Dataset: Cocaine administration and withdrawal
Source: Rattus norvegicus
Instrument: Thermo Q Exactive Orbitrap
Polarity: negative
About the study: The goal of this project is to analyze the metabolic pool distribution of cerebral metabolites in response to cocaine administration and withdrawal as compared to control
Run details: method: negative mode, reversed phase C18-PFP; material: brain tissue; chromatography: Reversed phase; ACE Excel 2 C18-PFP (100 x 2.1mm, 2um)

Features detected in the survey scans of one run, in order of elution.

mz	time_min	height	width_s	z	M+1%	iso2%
711.2	5.91	7.9e3	2	-	-	-
449.5	5.91	6.2e3	14	-	-	-
337.4	5.91	1.9e4	4	-	-	-
892.3	5.91	1.6e4	7	-	-	-
338.5	5.91	1.3e4	2	-	-	-
341.2	5.91	1.2e4	4	-	-	-
713.4	5.91	9.2e3	4	-	-	-
493.4	5.91	8.7e3	3	-	-	-
519.6	5.91	8.7e3	4	-	-	-
399.3	5.91	8.6e3	5	-	-	-
639.8	5.91	7.6e3	5	1	66	-
909.0	5.91	7.4e3	3	-	-	-
852.7	5.91	7.1e3	10	-	-	-
229.1	5.91	6.4e3	12	-	-	-
976.8	5.91	6.1e3	2	-	-	-
705.8	5.91	6.0e3	3	-	-	-
556.1	5.92	3.3e4	3	1	32	16
944.1	5.92	1.6e4	11	-	-	-
400.3	5.92	1.3e4	2	-	-	-
635.6	5.92	1.3e4	3	-	-	-
854.6	5.92	1.2e4	7	-	-	-
740.4	5.92	1.2e4	4	-	-	-
728.7	5.92	9.2e3	9	-	-	-
947.4	5.92	9.1e3	10	-	-	-
895.9	5.92	8.3e3	3	-	-	-
799.9	5.92	7.8e3	4	-	-	-
310.5	5.92	6.5e3	3	-	-	-
696.7	5.92	6.4e3	6	-	-	-
664.9	5.92	5.8e3	5	-	-	-
930.2	5.93	3.4e4	11	-	-	-
903.4	5.93	2.6e4	11	-	-	-
309.3	5.93	1.7e4	2	-	-	-
923.2	5.93	1.5e4	3	-	-	-
241.3	5.93	1.3e4	3	-	-	-
710.8	5.93	1.3e4	2	-	-	-
971.2	5.93	1.2e4	4	-	-	-
845.3	5.93	1.1e4	5	-	-	-
795.7	5.93	1.0e4	12	-	-	-
683.6	5.93	1.0e4	4	-	-	-
826.7	5.93	9.5e3	3	-	-	-
912.5	5.93	9.3e3	5	-	-	-
606.8	5.93	7.2e3	4	-	-	-
433.4	5.94	2.0e4	10	-	-	-
734.5	5.94	1.9e4	6	-	-	-
887.8	5.94	1.8e4	3	-	-	-
871.2	5.94	1.5e4	6	-	-	-
278.4	5.94	1.3e4	5	-	-	-
711.8	5.94	1.1e4	5	-	-	-
752.8	5.94	1.0e4	6	-	-	-
670.8	5.94	9.9e3	14	-	-	-
474.6	5.94	6.7e3	5	-	-	-
396.7	5.94	3.9e4	3	-	-	-
846.9	5.94	3.4e4	3	-	-	-
541.5	5.94	1.5e4	2	-	-	-
638.6	5.94	1.5e4	6	-	-	-
957.3	5.94	1.4e4	4	-	-	-
970.2	5.94	1.1e4	2	-	-	-
794.9	5.94	1.1e4	4	-	-	-
753.5	5.94	9.1e3	7	-	-	-
721.3	5.94	8.1e3	4	-	-	-
968.9	5.94	7.7e3	2	-	-	-
523.7	5.94	7.3e3	3	-	-	-
756.7	5.94	6.0e3	3	-	-	-
943.7	5.95	1.7e4	3	-	-	-
721.8	5.95	1.5e4	6	-	-	-
976.5	5.95	1.5e4	2	-	-	-
478.5	5.95	1.4e4	3	-	-	-
946.8	5.95	8.4e3	4	-	-	-
837.6	5.95	7.7e3	4	-	-	-
725.6	5.95	7.3e3	6	-	-	-
461.4	5.95	7.2e3	3	-	-	-
183.1	5.95	6.2e3	9	-	-	-
850.6	5.96	3.2e4	4	-	-	-
861.6	5.96	2.7e4	7	-	-	-
828.4	5.96	2.4e4	3	-	-	-
733.4	5.96	1.8e4	3	-	-	-
663.9	5.96	1.3e4	8	-	-	-
647.5	5.96	1.1e4	2	-	-	-
794.0	5.96	1.0e4	8	-	-	-
942.5	5.96	8.8e3	6	-	-	-
273.1	5.96	7.9e3	4	-	-	-
997.8	5.96	7.7e3	4	-	-	-
708.4	5.96	7.3e3	12	-	-	-
893.6	5.96	6.5e3	2	-	-	-
299.3	5.96	3.3e4	2	1	24	-
898.6	5.96	2.5e4	6	-	-	-
91.0	5.96	2.3e4	3	-	-	-
742.5	5.96	2.2e4	6	-	-	-
732.5	5.96	2.0e4	6	-	-	-
980.8	5.96	1.8e4	6	-	-	-
954.3	5.96	1.6e4	3	-	-	-
405.4	5.96	1.5e4	4	-	-	-
709.3	5.96	1.2e4	6	-	-	-
754.6	5.96	1.2e4	2	1	74	-
729.5	5.96	1.1e4	4	-	-	-
451.5	5.96	1.0e4	3	-	-	-
411.2	5.96	9.5e3	3	-	-	-
428.9	5.96	9.2e3	3	-	-	-
371.1	5.96	9.0e3	6	-	-	-
911.3	5.96	8.9e3	8	-	-	-
995.2	5.96	8.5e3	2	-	-	-
522.6	5.96	5.8e3	3	-	-	-
924.7	5.97	1.5e4	3	-	-	-
775.6	5.97	1.3e4	4	-	-	-
918.3	5.97	1.2e4	9	-	-	-
741.6	5.97	1.2e4	5	-	-	-
972.1	5.97	1.1e4	6	-	-	-
695.7	5.97	1.0e4	10	-	-	-
810.4	5.97	1.0e4	5	-	-	-
736.4	5.97	1.0e4	6	-	-	-
974.5	5.97	9.5e3	5	-	-	-
998.5	5.97	8.5e3	3	-	-	-
656.4	5.97	8.5e3	4	-	-	-
906.9	5.97	8.2e3	9	-	-	-
671.3	5.97	7.4e3	10	-	-	-
335.4	5.97	7.1e3	3	-	-	-
591.5	5.97	6.1e3	3	-	-	-
849.6	5.98	4.1e4	8	-	-	-
419.5	5.98	2.2e4	2	-	-	-
904.1	5.98	2.1e4	5	-	-	-
376.2	5.98	2.0e4	3	-	-	-
990.1	5.98	1.8e4	5	1	55	-
475.4	5.98	1.3e4	11	-	-	-
364.5	5.98	1.3e4	5	-	-	-
851.7	5.98	1.2e4	9	-	-	-
827.6	5.98	1.2e4	10	-	-	-
940.5	5.98	1.2e4	4	-	-	-
407.5	5.98	1.1e4	2	-	-	-
713.7	5.98	1.1e4	3	-	-	-
406.4	5.98	7.5e3	4	-	-	-
592.8	5.98	7.4e3	4	1	59	-
257.2	5.98	7.0e3	3	-	-	-
159.0	5.98	6.4e3	4	-	-	-
962.8	5.98	6.0e3	8	-	-	-
865.7	5.99	2.8e4	5	-	-	-
535.5	5.99	2.7e4	5	-	-	-
417.2	5.99	2.4e4	3	-	-	-
394.7	5.99	2.3e4	3	-	-	-
595.3	5.99	2.0e4	4	-	-	-
891.2	5.99	1.6e4	20	-	-	-
113.0	5.99	1.2e4	17	-	-	-
975.9	5.99	1.1e4	4	-	-	-
544.0	5.99	8.8e3	3	-	-	-
453.3	5.99	8.7e3	4	-	-	-
792.1	5.99	8.6e3	3	-	-	-
952.6	5.99	7.9e3	4	-	-	-
683.3	5.99	7.1e3	6	-	-	-
920.9	5.99	6.0e3	4	-	-	-
694.5	5.99	1.8e4	3	-	-	-
665.8	5.99	1.6e4	3	-	-	-
781.2	5.99	1.3e4	6	-	-	-
687.6	5.99	1.2e4	2	1	66	-
452.4	5.99	1.2e4	4	-	-	-
435.3	5.99	1.2e4	4	-	-	-
437.0	5.99	9.4e3	3	-	-	-
580.4	5.99	8.2e3	2	-	-	-
897.7	5.99	8.1e3	6	-	-	-
667.5	5.99	7.1e3	6	-	-	-
384.9	5.99	6.5e3	4	-	-	-
869.8	6.00	1.7e4	5	-	-	-
661.8	6.00	1.6e4	11	-	-	-
795.2	6.00	1.5e4	3	1	80	-
916.4	6.00	1.5e4	2	-	-	-
284.4	6.00	1.4e4	8	-	-	-
603.7	6.00	1.2e4	5	-	-	-
884.6	6.00	1.1e4	2	-	-	-
665.5	6.00	1.0e4	4	1	63	-
604.8	6.00	9.2e3	7	-	-	-
919.2	6.00	8.7e3	3	-	-	-
936.4	6.00	8.6e3	3	-	-	-
363.3	6.00	8.5e3	3	-	-	-
627.3	6.00	8.0e3	2	-	-	-
87.0	6.00	7.7e3	6	-	-	-
967.3	6.00	5.7e3	3	-	-	-
866.3	6.01	3.5e4	4	-	-	-
927.1	6.01	1.3e4	4	-	-	-
800.4	6.01	1.1e4	7	-	-	-
473.4	6.01	1.1e4	7	-	-	-
802.2	6.01	9.5e3	11	-	-	-
768.4	6.01	8.1e3	2	-	-	-
498.4	6.01	6.7e3	2	-	-	-
567.6	6.01	6.3e3	3	-	-	-
846.1	6.02	3.8e4	7	-	-	-
980.2	6.02	3.1e4	8	-	-	-
351.4	6.02	1.9e4	3	-	-	-
948.3	6.02	1.5e4	5	1	40	-
815.2	6.02	1.3e4	2	-	-	-
715.9	6.02	1.2e4	4	-	-	-
912.2	6.02	1.1e4	3	1	42	-
172.9	6.02	1.1e4	6	-	-	-
793.0	6.02	1.0e4	4	-	-	-
872.2	6.02	7.7e3	9	-	-	-
987.7	6.02	7.2e3	4	-	-	-
726.3	6.02	6.8e3	5	-	-	-
860.7	6.02	2.3e4	9	-	-	-
695.0	6.02	2.0e4	5	-	-	-
927.9	6.02	1.7e4	5	-	-	-
914.4	6.02	1.2e4	2	-	-	-
940.1	6.02	1.2e4	2	-	-	-
945.1	6.02	1.2e4	2	-	-	-
